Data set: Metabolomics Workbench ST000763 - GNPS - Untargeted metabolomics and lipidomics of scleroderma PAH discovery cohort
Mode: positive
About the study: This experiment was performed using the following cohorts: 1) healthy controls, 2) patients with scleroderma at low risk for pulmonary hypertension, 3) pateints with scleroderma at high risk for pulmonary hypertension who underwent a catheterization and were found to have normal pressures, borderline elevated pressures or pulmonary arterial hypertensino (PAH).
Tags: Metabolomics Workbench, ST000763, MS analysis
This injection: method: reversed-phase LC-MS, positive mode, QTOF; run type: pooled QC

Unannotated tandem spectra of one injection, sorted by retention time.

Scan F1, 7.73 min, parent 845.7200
845.719 0.20
787.669 1.00
184.073 0.19

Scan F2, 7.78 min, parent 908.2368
908.237 1.00
849.652 0.02
445.119 0.13
429.089 0.10
371.101 0.20
355.070 0.19
341.017 0.06
297.082 0.02
281.051 0.05
266.999 0.02

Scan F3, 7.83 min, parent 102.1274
102.129 1.00
74.098 0.08
72.082 0.03
60.084 0.16
60.048 0.52
58.068 0.16

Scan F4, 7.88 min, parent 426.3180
426.320 1.00
417.317 0.20
406.330 0.03
262.262 0.03
262.245 0.03
222.913 0.02
222.020 0.06
162.946 0.13
118.921 0.03
100.113 0.09

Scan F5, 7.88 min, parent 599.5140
599.516 1.00
564.509 0.10
325.273 0.05
231.095 0.02
59.063 0.11

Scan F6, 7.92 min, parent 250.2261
250.228 1.00
215.118 0.04
208.180 0.56
208.108 0.07
167.153 0.08
166.138 0.40
124.087 0.46
100.110 0.11
83.066 0.03

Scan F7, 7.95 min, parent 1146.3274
1146.326 1.00
1111.291 0.18
519.138 0.03
503.106 0.06
445.121 0.15
429.089 0.17
371.102 0.19
355.070 0.20
341.018 0.06
281.051 0.06

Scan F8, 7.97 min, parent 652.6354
652.629 0.55
634.617 0.14
617.545 0.42
575.495 0.27
547.474 0.19
519.440 0.23
435.339 0.25
407.311 0.23
379.286 0.67
355.285 1.00

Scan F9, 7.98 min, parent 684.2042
684.205 1.00
429.090 0.31
400.985 0.03
355.070 0.13
341.018 0.21
295.105 0.02
281.053 0.04
267.001 0.03
221.085 0.06
207.032 0.03

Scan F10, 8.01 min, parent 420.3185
420.322 1.00
411.316 0.31
325.044 0.15
321.193 0.05
313.012 0.10
297.003 0.08
264.271 0.14
222.019 0.04
162.946 0.21
149.028 0.05

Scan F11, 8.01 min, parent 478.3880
478.386 0.73
427.830 0.07
427.799 0.09
418.799 0.20
391.236 0.07
281.054 0.04
88.113 1.00
88.076 0.25

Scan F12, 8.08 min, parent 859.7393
852.692 0.05
801.682 1.00
184.071 0.17

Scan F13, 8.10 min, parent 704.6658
704.664 1.00
687.551 0.02
628.616 0.02
589.551 0.02
369.351 0.06
264.267 0.02
243.205 0.02
185.073 0.02
184.074 0.21
59.064 0.09

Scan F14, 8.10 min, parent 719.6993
719.693 0.17
659.492 0.91
659.467 0.30
620.597 0.51
602.586 1.00
375.224 0.27
321.215 0.30
321.200 0.15
319.195 0.55
262.251 0.34

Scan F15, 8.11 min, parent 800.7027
782.677 0.77
780.682 0.05
638.632 0.05
620.628 0.27
619.621 0.08
618.619 0.05
602.605 0.06
265.271 0.04
185.076 0.06
184.073 1.00

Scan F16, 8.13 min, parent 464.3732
464.370 1.00
447.105 0.13
434.322 0.38
381.240 0.16
343.039 0.23
283.268 0.10
250.194 0.03
74.099 0.80

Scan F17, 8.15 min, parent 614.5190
614.516 1.00
597.398 0.03
579.526 0.49
563.335 0.09
549.341 0.04
459.012 0.05
341.313 0.10
315.275 0.04
313.272 0.06
100.112 0.25

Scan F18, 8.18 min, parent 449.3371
449.337 1.00
419.340 0.07
366.209 0.07
350.337 0.08
59.063 0.74

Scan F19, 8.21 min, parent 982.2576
982.261 1.00
519.144 0.03
503.104 0.02
445.122 0.10
429.092 0.08
371.102 0.18
355.072 0.16
341.015 0.05
297.086 0.02
281.053 0.04

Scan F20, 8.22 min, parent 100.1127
100.114 0.80
83.087 0.79
55.058 1.00
53.042 0.04

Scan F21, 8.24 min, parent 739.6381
722.550 1.00
722.489 0.27
683.454 0.52
680.480 0.39
679.519 0.84
622.597 0.56
581.536 0.68
370.355 0.29
369.349 0.30
282.280 0.94

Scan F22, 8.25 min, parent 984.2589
984.260 1.00
924.634 0.08
446.115 0.05
429.094 0.05
372.098 0.04
371.103 0.15
357.064 0.06
356.065 0.05
355.068 0.09
341.015 0.04

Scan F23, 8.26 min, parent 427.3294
427.328 1.00
418.342 0.03
418.322 0.22
409.317 0.05
406.333 0.07
264.266 0.13
222.028 0.02
222.021 0.05
184.071 0.04
162.946 0.15

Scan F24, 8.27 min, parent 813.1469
795.689 0.08
794.685 1.00
632.633 0.43
614.625 0.14
264.268 0.29
184.072 0.04

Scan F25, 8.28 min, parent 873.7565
873.749 0.19
815.699 1.00
184.073 0.17

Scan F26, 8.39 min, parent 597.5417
597.547 0.75
597.536 0.83
579.559 0.68
579.532 1.00
341.297 0.22
340.297 0.19
313.268 0.54

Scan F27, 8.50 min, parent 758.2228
758.222 1.00
503.108 0.12
429.089 0.08
415.036 0.05
355.071 0.06
341.017 0.06
281.052 0.16
221.085 0.04
207.033 0.02
184.073 0.03

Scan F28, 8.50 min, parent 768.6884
768.678 1.00
750.559 0.04
627.540 0.19
579.542 0.06
579.530 0.09
361.275 0.18
310.314 0.20
308.287 0.07
184.075 0.28
88.114 0.19

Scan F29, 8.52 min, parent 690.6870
690.681 1.00
673.507 0.02
673.479 0.03
655.575 0.12
655.555 0.11
632.626 0.03
575.509 0.05
393.326 0.05
369.341 0.05
59.064 0.10

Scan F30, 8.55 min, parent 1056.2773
1056.279 1.00
519.142 0.02
503.110 0.02
445.121 0.12
429.089 0.07
371.103 0.16
355.070 0.13
341.019 0.03
281.052 0.03
267.002 0.01

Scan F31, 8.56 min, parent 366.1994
366.204 0.19
279.093 1.00
88.112 0.22

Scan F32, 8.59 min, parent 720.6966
720.697 1.00
703.557 0.06
644.637 0.03
633.627 0.05
619.637 0.05
579.538 0.78
369.349 0.16
184.075 0.09
88.112 0.05
59.064 0.07

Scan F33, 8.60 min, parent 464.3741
464.378 0.81
434.331 0.69
431.102 0.10
431.084 0.24
425.322 0.10
223.070 0.14
74.098 1.00

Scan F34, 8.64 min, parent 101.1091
101.111 1.00
84.091 0.22
60.047 0.04
59.064 0.29
56.060 0.14
55.057 0.08
53.041 0.02

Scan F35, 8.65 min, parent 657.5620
496.445 0.64
495.445 0.15
468.411 0.47
467.413 0.19
440.383 1.00
439.377 0.45
412.349 0.44
411.352 0.20
384.321 0.58
383.317 0.41

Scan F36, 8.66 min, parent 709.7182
709.712 1.00
664.650 0.03
664.456 0.05
636.619 0.17
618.617 0.31
604.633 0.04
600.615 0.10
264.275 0.03
74.098 0.08
59.065 0.04

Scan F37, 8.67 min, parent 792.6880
792.678 1.00
790.148 0.01
733.535 0.02
732.556 0.02
732.502 0.01
607.558 0.01
493.392 0.01
184.073 0.03
88.113 0.13
88.077 0.01

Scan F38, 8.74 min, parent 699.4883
699.491 1.00
681.637 0.01
601.514 0.22
579.554 0.02
579.531 0.12
370.354 0.05
369.351 0.05

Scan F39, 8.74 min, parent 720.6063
703.599 0.09
621.635 0.40
620.641 0.11
603.630 0.08
579.535 1.00
463.376 0.07
425.367 0.08
369.353 0.58
184.073 0.11
59.064 0.11

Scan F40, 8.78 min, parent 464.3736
464.378 1.00
447.120 0.44
434.341 0.07
431.084 0.11
365.228 0.07
341.012 0.15
280.134 0.06
74.098 0.73

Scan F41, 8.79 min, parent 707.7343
707.742 0.83
690.720 0.19
620.633 0.14
608.630 1.00
590.633 0.29
524.466 0.20
523.467 0.17
434.343 0.15
268.297 0.16
88.114 0.17

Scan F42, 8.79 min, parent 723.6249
723.618 1.00
706.501 0.72
663.534 0.09
663.469 0.05
663.440 0.06
650.650 0.05
632.634 0.41
608.579 0.13
74.099 0.06
59.062 0.12

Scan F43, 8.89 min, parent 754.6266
713.383 0.40
712.383 0.06
672.626 1.00

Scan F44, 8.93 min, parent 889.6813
889.694 0.47
854.732 1.00
836.722 0.04
600.507 0.05
598.493 0.08
597.484 0.04
576.505 0.07
574.491 0.05
572.475 0.04

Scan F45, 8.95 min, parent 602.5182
602.521 1.00
585.554 0.02
525.218 0.04
121.111 0.01
88.114 0.31
88.076 0.03

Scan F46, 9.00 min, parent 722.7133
722.712 1.00
704.694 0.07
623.652 0.08
575.508 0.10
561.492 0.07
547.474 0.07
477.394 0.07
463.375 0.09
425.365 0.23
59.063 0.17

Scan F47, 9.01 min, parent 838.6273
791.561 0.34
779.619 1.00
773.543 0.63
761.503 0.93
655.622 0.42
575.504 0.40
549.488 0.34
547.474 0.39
523.472 0.65
184.075 0.40

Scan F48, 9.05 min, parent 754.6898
754.682 1.00
719.604 0.03
688.565 0.01
577.521 0.01
551.503 0.02
523.474 0.12
495.443 0.01
381.324 0.01
88.113 0.24
88.076 0.03

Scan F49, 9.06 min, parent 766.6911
766.692 1.00
748.691 0.02
679.571 0.07
581.537 0.02
371.365 0.02
370.354 0.02
369.349 0.01
184.072 0.02
102.128 0.03
100.113 0.13

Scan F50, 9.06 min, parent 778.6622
778.659 1.00
761.646 0.04
760.651 0.05
743.619 0.69
725.609 0.09
489.320 0.04
473.331 0.22
461.298 0.07
221.048 0.13
88.113 0.04

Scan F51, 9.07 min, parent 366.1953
366.192 0.32
279.094 1.00
201.047 0.16
181.059 0.07
88.114 0.28

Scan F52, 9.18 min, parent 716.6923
716.692 1.00
59.063 0.25

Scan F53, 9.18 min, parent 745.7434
687.575 0.15
604.538 0.05
184.074 0.07
88.113 0.97
88.077 1.00

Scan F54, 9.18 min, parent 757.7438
757.745 1.00
697.589 0.11
338.245 0.03
337.241 0.04
100.113 0.39
83.087 0.02

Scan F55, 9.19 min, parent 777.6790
777.670 1.00
678.695 0.02
678.667 0.06
660.664 0.21
641.640 0.04
578.523 0.07
577.525 0.05
292.296 0.03
88.115 0.03
59.063 0.09

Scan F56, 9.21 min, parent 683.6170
648.578 0.36
370.356 1.00
369.353 0.63
368.339 0.24
367.337 0.15

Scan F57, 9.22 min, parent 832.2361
832.239 1.00
601.518 0.09
573.488 0.02
503.123 0.03
503.108 0.02
429.086 0.05
415.032 0.04
355.069 0.21
341.014 0.03
281.050 0.08

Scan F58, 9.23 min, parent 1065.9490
1065.962 1.00
1048.900 0.40
1048.866 0.26
675.668 0.21
643.609 0.31
640.642 0.96
640.621 0.57
391.297 0.65
391.279 0.75
184.071 0.75

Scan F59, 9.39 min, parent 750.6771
750.668 1.00
575.507 0.02
549.488 0.07
493.426 0.03
491.410 0.02
477.391 0.04
463.375 0.02
453.393 0.05
451.381 0.04
88.113 0.14

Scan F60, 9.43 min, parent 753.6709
753.666 1.00
735.736 0.02
694.533 0.04
551.497 0.02
494.422 0.01
479.407 0.03
370.358 0.02
369.357 0.01
362.285 0.01
59.063 0.07
